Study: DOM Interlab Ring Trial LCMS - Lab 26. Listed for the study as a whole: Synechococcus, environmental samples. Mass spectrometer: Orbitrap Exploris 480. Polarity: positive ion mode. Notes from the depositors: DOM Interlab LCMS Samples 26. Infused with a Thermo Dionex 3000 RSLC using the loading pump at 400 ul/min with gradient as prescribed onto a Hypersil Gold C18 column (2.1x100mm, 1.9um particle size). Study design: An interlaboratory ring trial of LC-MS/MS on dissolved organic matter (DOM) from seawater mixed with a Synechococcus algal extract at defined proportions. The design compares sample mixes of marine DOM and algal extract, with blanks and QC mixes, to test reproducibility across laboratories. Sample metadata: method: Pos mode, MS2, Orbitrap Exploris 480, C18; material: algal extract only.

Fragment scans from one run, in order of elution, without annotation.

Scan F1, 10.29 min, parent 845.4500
845.4488 | 1.00
683.3946 | 0.04
659.3619 | 0.14
638.3542 | 0.01
636.6716 | 0.01
619.4744 | 0.02
589.2097 | 0.02
497.3084 | 0.03
427.1573 | 0.01
313.2734 | 0.02
245.1372 | 0.02
203.0815 | 0.08
202.0777 | 0.35
172.9183 | 0.02
93.9392 | 0.06

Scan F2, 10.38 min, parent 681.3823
681.3812 | 0.42
484.3330 | 0.04
471.3657 | 0.03
357.8609 | 0.03
342.0587 | 0.03
323.2502 | 0.03
314.2782 | 0.16
313.2741 | 0.15
312.2637 | 0.03
245.1021 | 0.03
228.1316 | 0.05
203.0808 | 0.15
202.0777 | 1.00
123.0421 | 0.03
79.0245 | 0.03

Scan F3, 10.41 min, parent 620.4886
620.4885 | 1.00
602.4752 | 0.02
382.2583 | 0.04
364.2491 | 0.03
355.9608 | 0.01
320.1645 | 0.02
313.2751 | 0.04
308.2222 | 0.04
290.2115 | 0.15
203.0845 | 0.07
202.0777 | 0.50
123.0807 | 0.02
115.0751 | 0.02
113.0962 | 0.02
68.9433 | 0.05

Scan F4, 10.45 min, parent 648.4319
641.2614 | 0.03
469.3720 | 0.09
314.2770 | 0.04
313.2732 | 0.07
307.1899 | 0.03
270.9257 | 0.03
208.9953 | 0.03
203.0817 | 0.17
202.0777 | 1.00
147.1167 | 0.03
101.0055 | 0.03
99.0307 | 0.03
97.0643 | 0.04
95.0856 | 0.04

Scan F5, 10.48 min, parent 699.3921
699.3909 | 0.67
497.3087 | 0.08
320.8391 | 0.03
313.2742 | 0.04
203.0811 | 0.18
202.0777 | 1.00
153.0406 | 0.05
83.0855 | 0.03
81.0698 | 0.04

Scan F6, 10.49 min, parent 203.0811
203.0808 | 1.00
185.1326 | 0.15
175.1478 | 0.05
175.1120 | 0.14
175.0013 | 0.04
161.1325 | 0.12
161.0962 | 0.10
159.1169 | 0.06
157.1011 | 0.08
147.1170 | 0.14
147.0805 | 0.05
145.1010 | 0.08
133.9741 | 0.05
133.1013 | 0.09
121.1011 | 0.07
119.0856 | 0.08
107.0851 | 0.06
101.0593 | 0.05
101.0062 | 0.04
95.0857 | 0.05

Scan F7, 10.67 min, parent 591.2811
591.2775 | 0.39
497.5243 | 0.03
365.2663 | 1.00
341.0511 | 0.03
329.0231 | 0.03
328.8966 | 0.03
328.0897 | 0.03
299.7330 | 0.03
265.1043 | 0.03
259.0938 | 0.03
249.0035 | 0.05
230.9941 | 0.03
203.0824 | 0.16
202.0777 | 0.98
153.1867 | 0.02
95.0856 | 0.04

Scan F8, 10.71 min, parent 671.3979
671.3978 | 1.00
598.0033 | 0.01
596.0038 | 0.01
497.3080 | 0.11
415.3882 | 0.01
415.1573 | 0.04
391.2229 | 0.01
325.1600 | 0.01
313.2740 | 0.02
243.0835 | 0.01
237.9424 | 0.01
222.8746 | 0.01
203.0809 | 0.05
202.0777 | 0.31
197.0789 | 0.01
111.0805 | 0.01

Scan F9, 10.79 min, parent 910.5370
551.3953 | 0.11
537.3787 | 0.04
519.3688 | 0.14
338.8882 | 0.03
313.2737 | 0.22
281.1403 | 0.04
225.1124 | 0.06
203.0812 | 0.19
202.0777 | 1.00
125.8681 | 0.03

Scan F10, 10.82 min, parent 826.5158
633.4147 | 0.03
587.6674 | 0.04
560.9291 | 0.03
475.8563 | 0.04
474.7436 | 0.03
467.3722 | 0.13
453.4508 | 0.04
353.2660 | 0.04
350.1225 | 0.03
313.2744 | 0.13
229.1434 | 0.07
203.0818 | 0.13
202.0777 | 1.00
110.8743 | 0.03
100.1123 | 0.04

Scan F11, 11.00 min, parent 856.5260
821.5016 | 0.05
578.9944 | 0.04
498.3876 | 0.13
497.3834 | 0.07
497.3096 | 0.03
491.2861 | 0.03
435.4410 | 0.04
414.3981 | 0.04
410.7806 | 0.03
314.2771 | 0.13
313.2729 | 0.18
280.2467 | 0.04
260.1582 | 0.04
259.1543 | 0.10
231.7374 | 0.04
229.7695 | 0.04
203.0818 | 0.16
202.0777 | 1.00
190.1999 | 0.03

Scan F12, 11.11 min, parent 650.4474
632.4535 | 0.05
495.4069 | 0.05
453.3579 | 0.45
371.3091 | 0.04
320.1857 | 0.04
313.2737 | 0.66
222.1123 | 0.09
215.1275 | 0.27
203.0812 | 0.18
202.0777 | 1.00
173.8795 | 0.03
172.8312 | 0.04
159.1009 | 0.05
100.9039 | 0.03
97.0647 | 0.05
95.0855 | 0.18

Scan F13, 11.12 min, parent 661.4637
464.3765 | 0.08
370.9106 | 0.04
313.2743 | 0.13
226.1437 | 0.07
203.0809 | 0.18
202.0777 | 1.00
124.1122 | 0.04
123.0920 | 0.04
113.8702 | 0.03
109.1012 | 0.05

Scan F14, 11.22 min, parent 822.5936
589.4862 | 0.04
507.4040 | 0.22
500.1873 | 0.03
467.3735 | 0.14
313.2736 | 0.29
303.0351 | 0.03
301.7218 | 0.03
229.1433 | 0.06
226.9949 | 0.04
209.8161 | 0.03
203.0816 | 0.17
202.0777 | 1.00
183.0257 | 0.03
149.1326 | 0.04
142.1188 | 0.04
115.8548 | 0.03
95.0854 | 0.04

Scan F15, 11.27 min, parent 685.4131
685.4171 | 1.00
499.3155 | 0.03
497.3090 | 0.12
442.7513 | 0.02
431.1785 | 0.02
429.1700 | 0.03
378.1297 | 0.01
313.2730 | 0.02
272.7500 | 0.01
242.9987 | 0.02
203.0813 | 0.11
202.0777 | 0.52
91.0386 | 0.02
72.0763 | 0.01

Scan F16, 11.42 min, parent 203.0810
203.0808 | 1.00
185.1328 | 0.18
175.1117 | 0.09
170.1095 | 0.08
161.0963 | 0.17
157.1012 | 0.13
147.1167 | 0.08
145.1009 | 0.11
133.1015 | 0.12
123.8906 | 0.06
105.0699 | 0.07
71.0482 | 0.06

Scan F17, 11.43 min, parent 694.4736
629.3973 | 0.04
497.3828 | 0.30
390.2001 | 0.03
313.2737 | 0.68
290.3644 | 0.03
259.1538 | 0.29
203.1276 | 0.07
203.0812 | 0.18
202.0777 | 1.00
190.8413 | 0.04
189.1127 | 0.04
153.8575 | 0.03
132.8620 | 0.04
125.0961 | 0.08

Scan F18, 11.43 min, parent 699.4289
699.4288 | 1.00
497.3080 | 0.17
489.8145 | 0.02
443.1882 | 0.06
361.2659 | 0.02
313.2736 | 0.02
248.7653 | 0.02
203.0822 | 0.06
202.0777 | 0.44
141.9307 | 0.02
95.0272 | 0.01
83.0855 | 0.02

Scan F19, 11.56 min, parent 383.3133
383.3132 | 1.00
360.0280 | 0.04
295.1508 | 0.03
253.1045 | 0.02
237.1098 | 0.03
220.8944 | 0.01
207.8001 | 0.01
203.0810 | 0.08
202.0777 | 0.44
197.0776 | 0.01
195.0990 | 0.02
183.0626 | 0.01
181.0837 | 0.01
179.1060 | 0.01
167.8516 | 0.01
137.0574 | 0.06
123.0805 | 0.03
123.0415 | 0.08
121.1009 | 0.01
121.0626 | 0.01
109.1011 | 0.02
97.1010 | 0.02
95.0853 | 0.02

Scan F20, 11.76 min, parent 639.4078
639.4106 | 0.32
497.3093 | 0.11
383.1619 | 0.04
373.3375 | 0.04
357.0549 | 0.03
323.7244 | 0.04
203.0809 | 0.19
202.0777 | 1.00
81.8905 | 0.04

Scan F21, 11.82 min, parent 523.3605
523.3605 | 0.74
456.1365 | 0.03
279.1568 | 0.03
267.1191 | 0.03
265.1786 | 0.03
253.1788 | 0.03
211.0942 | 0.07
203.0830 | 0.12
202.0777 | 1.00
176.9416 | 0.03
141.0283 | 0.03
123.1170 | 0.03
123.0417 | 0.04
109.1014 | 0.05
86.1055 | 0.03
61.0693 | 0.03

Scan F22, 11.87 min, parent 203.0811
203.0808 | 1.00
185.1324 | 0.09
175.1115 | 0.14
161.1324 | 0.11
161.0964 | 0.14
157.1016 | 0.13
152.8164 | 0.06
147.1168 | 0.11
133.1012 | 0.09
119.0855 | 0.08
53.9290 | 0.05
47.9070 | 0.08
45.9187 | 0.05

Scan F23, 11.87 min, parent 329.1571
329.1568 | 0.72
255.1200 | 0.16
203.0804 | 0.13
202.0777 | 1.00
197.0788 | 0.06
183.0627 | 0.13
181.0838 | 0.05
138.0656 | 0.04
137.0573 | 0.10
125.0214 | 0.03
123.0418 | 0.07
97.0649 | 0.04
95.0856 | 0.03

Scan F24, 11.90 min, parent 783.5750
731.7969 | 0.04
501.5033 | 0.03
224.0755 | 0.03
203.0819 | 0.15
202.0777 | 1.00
151.9715 | 0.03
138.1790 | 0.03
82.1171 | 0.03

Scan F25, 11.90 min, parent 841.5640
841.5702 | 0.46
585.3242 | 0.05
497.3090 | 0.07
433.4535 | 0.03
310.1313 | 0.04
203.0811 | 0.18
202.0777 | 1.00
149.0552 | 0.04

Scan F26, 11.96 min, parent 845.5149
845.5139 | 1.00
809.5382 | 0.90
791.5277 | 0.07
709.4492 | 0.02
695.4343 | 0.17
683.4333 | 0.11
669.4215 | 0.04
553.2994 | 0.08
497.3085 | 0.28
335.2198 | 0.04
313.2754 | 0.03
203.0824 | 0.02
202.0777 | 0.19
93.9466 | 0.05
89.9492 | 0.04

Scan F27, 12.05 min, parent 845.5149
845.5119 | 1.00
809.5379 | 0.62
791.5272 | 0.04
695.4343 | 0.11
683.4343 | 0.07
662.6548 | 0.03
652.9033 | 0.03
527.7454 | 0.03
497.3080 | 0.21
491.9493 | 0.03
476.4374 | 0.03
406.3613 | 0.03
335.2183 | 0.04
289.1806 | 0.03
271.8297 | 0.03
203.0808 | 0.16
202.0777 | 0.91
144.1270 | 0.03
93.9465 | 0.03

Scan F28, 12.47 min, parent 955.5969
955.5958 | 1.00
793.5433 | 0.08
737.7602 | 0.01
699.3566 | 0.08
659.3616 | 0.22
659.2908 | 0.01
537.3027 | 0.04
497.3091 | 0.04
405.1371 | 0.03
378.9248 | 0.01
347.0947 | 0.01
319.2241 | 0.02
252.0236 | 0.01
203.0824 | 0.03
202.0777 | 0.19
178.8327 | 0.01
156.8737 | 0.01

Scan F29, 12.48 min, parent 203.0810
203.0808 | 1.00
185.1324 | 0.16
175.1117 | 0.10
161.1328 | 0.10
161.0961 | 0.13
157.1013 | 0.10
147.1169 | 0.10
145.1012 | 0.10
133.1014 | 0.14
131.0858 | 0.05
119.0857 | 0.06
73.0793 | 0.05

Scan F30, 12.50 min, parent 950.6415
840.0842 | 0.04
591.4989 | 0.49
366.0023 | 0.03
353.2668 | 0.09
313.2741 | 0.20
279.2325 | 0.09
246.9060 | 0.04
203.0829 | 0.11
202.0777 | 1.00
153.1281 | 0.05
117.0692 | 0.03
105.0256 | 0.04
99.0903 | 0.04

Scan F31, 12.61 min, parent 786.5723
589.4819 | 0.63
584.2550 | 0.07
351.2535 | 0.10
313.2742 | 0.34
277.2163 | 0.34
232.7948 | 0.03
210.7802 | 0.04
203.0831 | 0.16
202.0777 | 1.00
151.1124 | 0.05
149.1320 | 0.04
133.8929 | 0.04
109.1012 | 0.06

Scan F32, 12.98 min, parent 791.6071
576.5063 | 0.07
575.5045 | 0.04
527.2736 | 0.04
497.3091 | 0.06
357.8581 | 0.04
338.2763 | 0.08
337.2739 | 0.05
314.2771 | 0.12
313.2741 | 0.17
312.1441 | 0.04
203.0823 | 0.16
202.0777 | 1.00

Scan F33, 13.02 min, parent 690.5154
672.5043 | 0.04
653.9469 | 0.02
514.5293 | 0.02
514.4829 | 0.33
496.4726 | 1.00
478.4628 | 0.06
374.1483 | 0.02
284.2947 | 0.16
266.2835 | 0.14
254.2846 | 0.03
230.2111 | 0.10
203.0825 | 0.09
202.0777 | 0.58
109.1015 | 0.02
95.0855 | 0.05
81.0699 | 0.03

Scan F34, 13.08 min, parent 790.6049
699.7380 | 0.03
575.5051 | 0.05
555.4523 | 0.03
499.3932 | 0.04
468.0555 | 0.03
337.2747 | 0.05
313.2741 | 0.13
295.9187 | 0.03
222.7628 | 0.04
203.0813 | 0.16
202.0777 | 1.00
152.0631 | 0.04
113.9271 | 0.04

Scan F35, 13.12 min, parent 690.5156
690.5164 | 0.03
672.5056 | 0.06
514.4830 | 0.46
496.5424 | 0.02
496.4726 | 1.00
496.4260 | 0.03
478.4629 | 0.06
284.2948 | 0.14
266.2852 | 0.12
230.2118 | 0.08
203.0816 | 0.09
202.0777 | 0.54
152.9833 | 0.02
123.1168 | 0.02
109.1011 | 0.03
95.0857 | 0.05
83.0854 | 0.03
81.0698 | 0.04

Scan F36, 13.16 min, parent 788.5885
754.8106 | 0.04
591.4980 | 0.58
420.2714 | 0.04
378.9833 | 0.03
356.2116 | 0.03
353.2690 | 0.11
313.2742 | 0.37
233.2270 | 0.05
203.0812 | 0.20
202.0777 | 1.00
135.1171 | 0.04
123.1167 | 0.04
121.1010 | 0.05
95.0854 | 0.03

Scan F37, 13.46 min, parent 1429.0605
727.6010 | 0.02
727.5157 | 1.00
727.4324 | 0.04
726.5125 | 0.95
725.5358 | 0.03
551.4838 | 0.20
550.4802 | 0.22
533.1295 | 0.02
203.0825 | 0.08
202.0777 | 0.40

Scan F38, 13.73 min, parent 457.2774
457.2770 | 0.90
308.1425 | 0.02
267.1209 | 0.03
203.0812 | 0.20
202.0777 | 1.00
181.0839 | 0.06
179.0694 | 0.03
137.0570 | 0.10
123.0415 | 0.09
121.1016 | 0.02
84.9895 | 0.03

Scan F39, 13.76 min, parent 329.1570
329.1566 | 0.65
298.2110 | 0.03
255.1202 | 0.20
205.8470 | 0.03
203.0818 | 0.13
202.0777 | 1.00
197.0787 | 0.12
183.0629 | 0.08
181.0842 | 0.06
169.0861 | 0.02
137.0576 | 0.10
130.8473 | 0.03
123.0804 | 0.04
123.0418 | 0.06
99.0435 | 0.03
97.0647 | 0.04
95.0855 | 0.03
95.0469 | 0.02
88.0912 | 0.03
85.8791 | 0.03
83.9079 | 0.03

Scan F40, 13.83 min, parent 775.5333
775.5327 | 0.94
719.1522 | 0.02
675.4282 | 0.02
519.2915 | 0.07
497.3082 | 0.13
496.6039 | 0.02
477.8152 | 0.03
438.4240 | 0.02
426.1728 | 0.02
419.1544 | 0.02
339.0977 | 0.03
218.2152 | 0.02
203.0811 | 0.17
202.0777 | 1.00
